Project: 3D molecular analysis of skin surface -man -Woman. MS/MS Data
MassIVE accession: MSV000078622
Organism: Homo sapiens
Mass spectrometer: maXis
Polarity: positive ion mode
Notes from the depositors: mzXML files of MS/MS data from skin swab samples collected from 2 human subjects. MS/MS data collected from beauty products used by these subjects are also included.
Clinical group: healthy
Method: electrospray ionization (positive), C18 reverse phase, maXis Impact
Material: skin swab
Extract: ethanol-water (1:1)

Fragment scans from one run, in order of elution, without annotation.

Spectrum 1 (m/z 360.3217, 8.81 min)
104.0180; 21 / 105.0314; 28
163.0721; 26 / 164.0750; 22
226.9515; 27 / 249.1745; 32
267.2615; 30 / 287.1716; 21
358.1501; 21 / 360.3210; 100

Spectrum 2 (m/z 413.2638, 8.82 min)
109.1073; 5 / 131.8460; 5
142.0722; 4 / 157.1168; 5
173.1279; 5 / 201.1656; 4
234.9445; 4 / 255.2122; 4
262.9521; 4 / 271.7978; 4
287.2669; 4 / 301.1441; 7
317.7131; 4 / 346.8955; 4
358.0795; 4 / 377.3135; 5
395.3769; 5 / 396.3648; 5
400.0308; 5 / 411.3441; 67
411.4123; 5 / 413.2648; 100

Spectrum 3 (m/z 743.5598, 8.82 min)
146.1210; 5 / 267.0931; 5
279.2975; 4 / 289.2505; 6
294.9346; 6 / 300.8846; 6
312.3019; 5 / 337.2217; 5
401.2140; 5 / 402.0237; 6
442.8842; 6 / 457.2870; 5
461.2709; 7 / 556.4593; 5
675.4937; 6 / 739.4990; 5
739.7643; 6 / 740.0241; 5
740.5169; 9 / 740.7011; 6
741.8716; 5 / 743.5616; 100

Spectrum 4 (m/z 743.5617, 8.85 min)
132.9911; 12 / 226.9485; 8
294.9483; 8 / 307.2323; 10
448.4051; 11 / 461.2837; 9
474.9378; 8 / 487.3242; 7
592.5399; 7 / 651.8362; 8
678.0411; 8 / 679.4515; 9
724.7751; 10 / 732.2908; 9
733.8698; 8 / 740.0295; 8
740.4681; 10 / 740.5129; 8
740.6072; 12 / 741.4706; 8
742.0450; 8 / 743.5636; 100

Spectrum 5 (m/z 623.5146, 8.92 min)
102.0904; 13 / 230.9311; 16
253.1395; 20 / 279.1271; 13
306.1719; 21 / 309.1988; 14
311.2931; 19 / 371.2402; 14
498.8938; 13 / 553.4149; 15
554.8626; 13 / 586.3579; 17
592.8980; 18 / 605.0211; 19
607.4665; 17 / 619.9014; 16
620.0352; 14 / 620.2087; 14
620.3673; 15 / 620.8929; 15
621.4438; 25 / 623.5214; 100

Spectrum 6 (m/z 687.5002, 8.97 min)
194.1211; 17 / 226.9520; 24
284.2514; 14 / 293.7523; 14
309.2827; 13 / 311.3036; 12
346.7944; 14 / 355.2405; 12
381.6589; 11 / 391.9026; 13
404.4566; 12 / 454.1457; 12
492.5566; 11 / 619.7030; 12
663.1797; 15 / 664.0718; 12
683.4348; 15 / 683.4773; 16
684.9507; 13 / 685.4380; 35
685.5969; 13 / 687.5003; 100

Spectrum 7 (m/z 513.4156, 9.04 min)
226.9532; 26 / 227.9560; 9
289.7856; 14 / 306.8940; 10
307.8886; 9 / 316.1824; 12
379.9044; 11 / 410.2787; 10
412.1878; 7 / 429.2890; 11
430.4775; 14 / 442.3315; 7
469.2433; 10 / 483.3560; 11
492.3063; 11 / 492.9027; 10
495.3361; 12 / 509.8509; 15
510.3454; 14 / 510.5748; 11
511.3914; 29 / 513.4098; 100

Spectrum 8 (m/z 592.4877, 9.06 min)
149.0984; 16 / 179.0730; 17
227.1961; 18 / 233.2358; 17
235.1283; 33 / 283.2715; 18
284.2888; 15 / 299.3257; 17
309.3253; 17 / 504.3106; 15
521.1386; 18 / 524.1372; 16
524.4152; 15 / 525.5234; 15
560.8902; 18 / 572.5127; 18
574.5719; 16 / 590.3610; 15
590.3948; 38 / 590.4367; 20
590.5544; 15 / 592.4901; 100

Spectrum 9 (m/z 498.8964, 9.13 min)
139.9590; 25 / 158.9657; 7
226.9500; 100 / 227.9556; 26
294.9341; 21 / 362.9202; 22
363.6900; 8 / 365.1376; 44
386.8758; 11 / 429.3460; 24
430.9122; 24 / 455.3092; 11
465.2971; 24 / 465.3315; 31
496.3900; 15 / 497.3750; 39

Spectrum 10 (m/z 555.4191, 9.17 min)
185.1355; 12 / 227.9445; 11
237.2203; 11 / 298.3565; 9
306.2431; 8 / 353.0549; 9
365.1086; 9 / 418.2765; 11
442.3157; 13 / 454.3008; 9
472.2630; 13 / 489.3354; 10
538.4929; 9 / 549.3981; 10
552.6353; 9 / 553.0477; 9
553.2911; 9 / 553.3601; 8
553.4176; 9 / 553.4868; 12
553.8672; 8 / 555.4229; 100

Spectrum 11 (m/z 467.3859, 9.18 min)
133.1499; 22 / 177.0895; 12
218.8507; 17 / 221.0439; 11
253.9426; 12 / 352.2961; 15
353.2981; 10 / 354.7961; 10
416.4142; 27 / 448.6844; 21
458.9921; 7 / 459.2992; 14
461.5584; 14 / 463.2062; 7
465.1487; 10 / 465.3652; 100
465.4235; 17 / 467.3822; 27

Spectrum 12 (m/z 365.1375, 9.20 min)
80.9738; 6 / 97.0798; 5
105.0316; 7 / 140.8554; 5
158.9597; 10 / 175.0370; 5
176.9752; 5 / 186.8560; 3
188.2352; 6 / 226.9515; 17
227.9619; 7 / 229.0661; 2
243.9621; 3 / 260.0970; 5
285.9055; 5 / 295.9232; 3
312.0796; 5 / 351.2798; 4
361.9200; 3 / 362.2420; 5
362.6929; 4 / 365.1355; 100

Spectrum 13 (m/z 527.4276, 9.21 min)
131.9579; 11 / 135.1181; 11
197.9338; 9 / 226.9563; 10
252.8298; 8 / 255.2217; 8
320.8604; 9 / 325.1818; 12
368.8978; 10 / 388.8481; 9
389.8456; 10 / 467.3566; 14
475.8977; 7 / 489.4971; 7
509.4823; 7 / 514.7206; 10
524.5928; 9 / 525.3049; 7
525.4017; 22 / 525.4509; 9
525.6105; 9 / 527.4293; 100

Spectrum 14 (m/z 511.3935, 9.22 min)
100.9397; 4 / 106.9496; 5
174.9318; 5 / 176.1079; 5
177.1104; 5 / 226.9565; 6
232.7865; 5 / 260.8842; 6
283.0053; 5 / 285.0381; 5
310.8890; 5 / 317.3054; 5
324.0201; 6 / 349.9048; 5
375.9463; 5 / 454.6520; 6
469.3512; 6 / 479.4781; 5
492.9558; 7 / 493.4597; 5
509.2404; 4 / 511.3943; 100

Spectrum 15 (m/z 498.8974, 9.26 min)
90.0217; 9 / 126.0267; 7
158.9662; 36 / 204.0342; 17
217.8091; 8 / 226.9509; 100
227.1754; 7 / 239.0134; 11
293.8828; 9 / 294.9485; 17
311.0995; 17 / 320.8713; 6
362.9282; 14 / 364.8379; 8
421.2115; 12 / 430.9277; 12
433.4849; 5 / 457.3934; 15
496.8212; 19 / 497.3639; 36
498.8996; 16

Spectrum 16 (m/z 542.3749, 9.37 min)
134.9948; 9 / 169.8247; 15
190.9830; 13 / 200.8584; 13
203.0306; 9 / 226.9581; 13
243.9141; 9 / 329.3062; 15
333.1676; 9 / 404.9134; 13
472.3456; 13 / 473.3367; 10
499.3057; 13 / 531.3941; 10
539.4299; 12 / 539.8864; 13
540.3989; 12 / 540.4451; 9
540.5956; 12 / 540.8246; 11
540.8709; 11 / 542.3726; 100

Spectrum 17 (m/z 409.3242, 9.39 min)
134.0050; 5 / 198.1126; 5
202.9888; 6 / 226.9259; 3
226.9559; 11 / 250.1653; 5
263.2260; 6 / 279.1671; 5
293.9503; 8 / 341.1873; 5
344.1163; 5 / 346.1797; 2
350.6751; 3 / 355.2595; 5
359.3680; 6 / 370.0410; 5
370.1137; 5 / 376.1306; 5
388.0509; 5 / 393.0148; 4
407.0468; 4 / 409.3274; 100

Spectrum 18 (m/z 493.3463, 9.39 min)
179.0754; 9 / 218.9204; 12
224.1133; 16 / 301.2915; 8
327.2446; 10 / 327.2698; 10
328.2535; 9 / 334.7401; 10
340.0852; 10 / 349.2393; 22
350.2429; 11 / 358.1578; 7
396.0431; 8 / 409.3470; 7
424.3044; 10 / 426.2294; 13
455.3217; 8 / 488.7038; 11
490.3067; 12 / 491.2635; 9
491.3897; 15 / 493.3515; 100

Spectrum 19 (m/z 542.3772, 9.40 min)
179.7820; 14 / 184.8802; 15
226.9549; 16 / 261.1464; 29
269.9561; 18 / 270.9741; 16
306.8864; 14 / 336.9294; 18
388.3529; 16 / 406.9544; 15
409.3470; 19 / 500.8253; 16
522.4793; 15 / 531.3840; 19
535.2864; 14 / 539.3516; 18
539.8966; 23 / 540.2667; 15
540.3529; 20 / 540.4315; 18
540.6536; 19 / 542.3768; 100

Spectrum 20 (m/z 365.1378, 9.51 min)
109.0987; 5 / 158.9587; 12
163.9528; 3 / 165.1145; 3
185.1347; 6 / 193.0938; 3
196.9406; 5 / 217.8821; 5
222.2431; 8 / 226.9492; 18
227.9586; 4 / 228.9634; 8
243.0951; 5 / 281.2262; 3
294.9341; 5 / 296.9920; 5
299.1844; 4 / 309.6717; 3
320.8957; 3 / 327.2303; 6
363.2004; 7 / 365.1347; 100

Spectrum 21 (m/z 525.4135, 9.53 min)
234.1259; 12 / 270.3156; 13
296.3185; 12 / 298.3399; 14
299.3409; 13 / 310.3464; 11
320.8440; 17 / 335.0153; 15
376.8663; 16 / 425.2663; 12
460.7163; 15 / 483.2780; 13
484.3506; 13 / 507.5398; 15
508.4684; 15 / 509.4832; 14
516.2127; 11 / 522.5920; 64
523.3533; 20 / 523.4279; 14
523.5949; 100 / 523.8800; 28

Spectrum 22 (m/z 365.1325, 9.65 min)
125.8364; 7 / 158.9642; 7
160.9603; 7 / 226.9486; 32
227.9522; 4 / 235.1573; 4
237.9307; 7 / 238.1334; 2
239.2157; 6 / 253.8650; 8
256.8387; 2 / 267.1703; 4
294.9336; 6 / 296.0866; 5
296.8886; 4 / 299.2562; 9
311.1756; 4 / 362.2370; 6
363.1714; 5 / 365.1361; 100

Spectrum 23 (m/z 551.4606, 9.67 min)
92.1146; 5 / 104.9254; 4
142.9375; 5 / 143.1033; 5
172.8055; 6 / 298.3434; 11
299.3439; 8 / 346.2426; 4
347.8741; 6 / 475.5016; 5
478.5141; 5 / 486.0409; 5
511.2873; 4 / 519.2178; 4
530.2925; 4 / 534.4117; 4
548.4116; 4 / 549.3565; 5
549.4525; 6 / 549.4823; 6
549.5615; 4 / 551.4604; 100

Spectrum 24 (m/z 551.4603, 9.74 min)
96.9605; 9 / 184.8919; 7
186.1932; 8 / 189.0367; 8
219.2072; 7 / 276.9448; 8
287.0281; 8 / 292.3024; 8
298.3460; 31 / 298.8828; 8
324.3684; 9 / 412.2858; 8
413.2886; 10 / 453.2832; 8
484.9513; 7 / 534.4815; 13
544.4502; 9 / 545.5515; 8
549.4058; 8 / 549.4503; 42
549.8928; 11 / 551.4614; 100

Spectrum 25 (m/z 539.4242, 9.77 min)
200.9591; 12 / 212.7665; 9
221.1390; 8 / 226.9576; 12
243.2300; 11 / 291.9355; 8
313.7428; 9 / 336.9310; 9
338.9431; 8 / 359.7929; 9
362.8992; 7 / 441.0741; 9
454.0937; 9 / 477.4207; 10
535.9116; 15 / 536.3771; 9
536.5922; 9 / 537.2615; 10
537.3686; 16 / 537.4553; 9
537.5882; 11 / 539.4280; 100

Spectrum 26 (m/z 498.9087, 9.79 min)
90.9782; 17 / 148.0438; 13
148.9752; 14 / 159.1780; 21
184.8866; 14 / 226.8732; 10
226.9516; 100 / 252.8371; 13
294.9251; 13 / 295.9346; 9
362.9268; 10 / 363.9272; 15
365.1319; 10 / 365.1775; 11
371.2463; 12 / 388.8495; 12
429.3069; 13 / 430.1610; 12
461.2597; 11 / 496.3615; 14
496.5761; 16 / 496.8273; 12

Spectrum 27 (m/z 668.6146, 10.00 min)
95.0801; 14 / 133.9938; 19
135.1182; 24 / 217.7621; 10
226.9534; 24 / 227.8778; 11
272.9211; 10 / 283.2606; 29
284.2696; 20 / 297.2807; 11
311.2945; 58 / 312.2942; 10
387.3463; 13 / 532.2270; 11
553.5380; 9 / 575.8376; 17
604.5576; 15 / 629.0997; 12
637.5396; 14 / 665.9523; 9
666.6202; 22 / 668.6159; 100

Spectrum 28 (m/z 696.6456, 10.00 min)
192.8481; 35 / 220.9280; 26
226.9564; 31 / 242.9249; 28
306.9045; 29 / 309.2766; 34
311.2987; 100 / 312.3000; 32
312.7903; 20 / 403.7695; 40
473.0753; 24 / 548.7625; 21
549.7514; 17 / 550.7692; 16
610.9166; 20 / 628.8451; 23
659.3685; 28 / 666.9902; 28
694.4125; 23 / 694.5882; 31
695.0159; 35 / 696.6482; 81

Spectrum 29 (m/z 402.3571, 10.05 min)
218.0885; 18 / 283.2621; 75
284.2626; 34 / 290.7999; 30
337.0942; 29 / 338.2573; 19
351.8289; 22 / 369.9350; 31
402.3558; 100
